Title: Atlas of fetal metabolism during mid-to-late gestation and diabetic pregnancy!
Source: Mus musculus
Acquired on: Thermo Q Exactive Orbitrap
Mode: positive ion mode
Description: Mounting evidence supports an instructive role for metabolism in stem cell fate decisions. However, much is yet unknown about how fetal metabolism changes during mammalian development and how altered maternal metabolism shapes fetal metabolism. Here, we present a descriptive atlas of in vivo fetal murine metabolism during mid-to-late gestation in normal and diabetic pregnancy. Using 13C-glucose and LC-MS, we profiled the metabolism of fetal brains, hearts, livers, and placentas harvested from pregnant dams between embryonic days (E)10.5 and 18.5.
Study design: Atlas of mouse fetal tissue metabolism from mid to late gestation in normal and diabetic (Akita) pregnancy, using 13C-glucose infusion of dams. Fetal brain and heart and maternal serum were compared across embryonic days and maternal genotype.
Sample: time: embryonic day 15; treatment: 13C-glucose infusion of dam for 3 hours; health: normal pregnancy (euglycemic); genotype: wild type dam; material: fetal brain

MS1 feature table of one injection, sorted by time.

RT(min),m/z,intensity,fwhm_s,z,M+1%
17.76,387.9621,6.4e3,28,-,-
17.76,280.8438,5.9e3,24,-,-
17.76,228.8851,5.6e3,21,-,-
17.76,500.7006,5.6e3,14,-,-
17.76,620.6491,5.2e3,17,-,-
17.76,522.6920,5.0e3,14,-,-
17.76,256.8625,4.9e3,17,-,-
17.76,184.1331,4.0e3,256,-,-
17.81,254.8644,2.5e4,35,-,-
17.81,290.8315,1.8e4,35,-,-
17.81,372.7772,1.7e4,28,-,-
17.81,332.7881,1.4e4,31,-,-
17.81,216.9088,1.3e4,69,-,-
17.81,332.8410,1.0e4,31,-,-
17.81,374.7746,8.0e3,24,-,-
17.81,118.1002,6.9e3,52,-,-
17.81,117.0912,5.1e3,70,-,-
17.81,249.9439,4.9e3,21,-,-
17.81,376.8016,4.7e3,21,-,-
17.87,212.0114,4.0e4,28,-,-
17.87,234.8650,3.1e4,31,-,-
17.87,250.8428,3.1e4,35,-,-
17.87,172.9191,2.8e4,73,-,-
17.87,356.8030,1.8e4,38,-,-
17.87,438.7492,1.5e4,38,-,-
17.87,236.8629,1.3e4,31,-,-
17.87,320.8360,1.3e4,66,-,-
17.87,212.8515,1.2e4,35,-,-
17.87,292.8296,9.2e3,28,-,-
17.87,252.8406,6.5e3,24,-,-
17.87,504.7197,6.4e3,28,-,-
17.87,440.7461,5.8e3,21,-,-
17.87,198.1122,4.5e3,127,-,-
17.87,299.3047,3.9e3,38,-,-
17.93,194.8767,3.7e4,35,-,-
17.93,274.8577,2.2e4,31,-,-
17.93,238.8906,1.7e4,52,-,-
17.93,316.8146,1.6e4,38,-,-
17.93,174.8958,1.3e4,38,-,-
17.93,250.8963,1.0e4,28,-,-
17.93,410.8186,9.3e3,24,-,-
17.93,358.8008,7.8e3,28,-,-
17.93,276.8558,7.6e3,18,-,-
17.93,235.9027,6.9e3,56,-,-
17.93,294.8852,5.8e3,18,-,-
17.93,200.1833,5.7e3,321,-,-
17.93,282.8801,5.3e3,35,-,-
17.93,180.1016,4.8e3,81,-,-
17.99,152.9200,4.0e4,38,1,14
17.99,218.8913,3.9e4,28,1,14
17.99,153.9576,2.3e4,91,-,-
17.99,196.8781,1.2e4,25,-,-
17.99,422.7751,1.1e4,24,-,-
17.99,235.9565,9.7e3,46,-,-
17.99,316.8674,8.1e3,21,-,-
17.99,372.8627,6.9e3,21,-,-
17.99,406.8004,6.3e3,14,-,-
17.99,342.8265,5.8e3,35,-,-
17.99,211.0671,4.7e3,36,-,-
17.99,188.0917,4.1e3,57,-,-
18.05,212.0584,3.6e4,28,-,-
18.05,142.0264,2.8e4,49,-,-
18.05,258.8838,2.1e4,28,-,-
18.05,156.9453,2.0e4,35,-,-
18.05,300.8407,1.3e4,25,-,-
18.05,394.8451,1.3e4,21,-,-
18.05,244.9247,7.9e3,25,-,-
18.05,200.9350,7.4e3,28,-,-
18.05,212.9407,7.2e3,32,-,-
18.05,328.8733,6.3e3,14,-,-
18.05,260.8818,5.0e3,14,-,-
18.05,212.0681,5.0e3,42,-,-
18.05,215.9692,4.7e3,18,-,-
18.05,266.9065,4.4e3,14,-,-
18.10,212.0618,4.7e4,63,-,-
18.10,234.8694,2.6e4,25,-,-
18.10,211.9568,1.3e4,35,-,-
18.10,356.8891,1.1e4,46,-,-
18.10,234.9223,1.0e4,28,-,-
18.10,222.9167,9.2e3,36,-,-
18.10,175.1188,8.0e3,148,-,-
18.10,138.9437,7.3e3,25,-,-
18.10,278.9116,6.5e3,22,-,-
18.10,312.8910,6.3e3,32,-,-
18.10,228.0064,5.8e3,21,-,-
18.10,454.8116,5.8e3,14,-,-
18.10,152.9235,5.5e3,22,-,-
18.10,138.9809,4.9e3,18,-,-
18.10,154.0860,3.8e3,22,-,-
18.17,209.0686,6.8e4,63,1,10
18.17,184.9198,5.3e4,32,-,-
18.17,202.9177,4.0e4,32,1,13
18.17,212.1782,4.0e4,32,-,-
18.17,136.9461,3.0e4,39,-,-
18.17,178.9027,3.0e4,39,-,-
18.17,218.8953,2.9e4,39,-,-
18.17,289.9334,1.7e4,32,-,-
18.17,219.9291,1.6e4,39,-,-
18.17,158.9218,1.4e4,36,-,-
18.17,312.8993,1.2e4,36,-,-
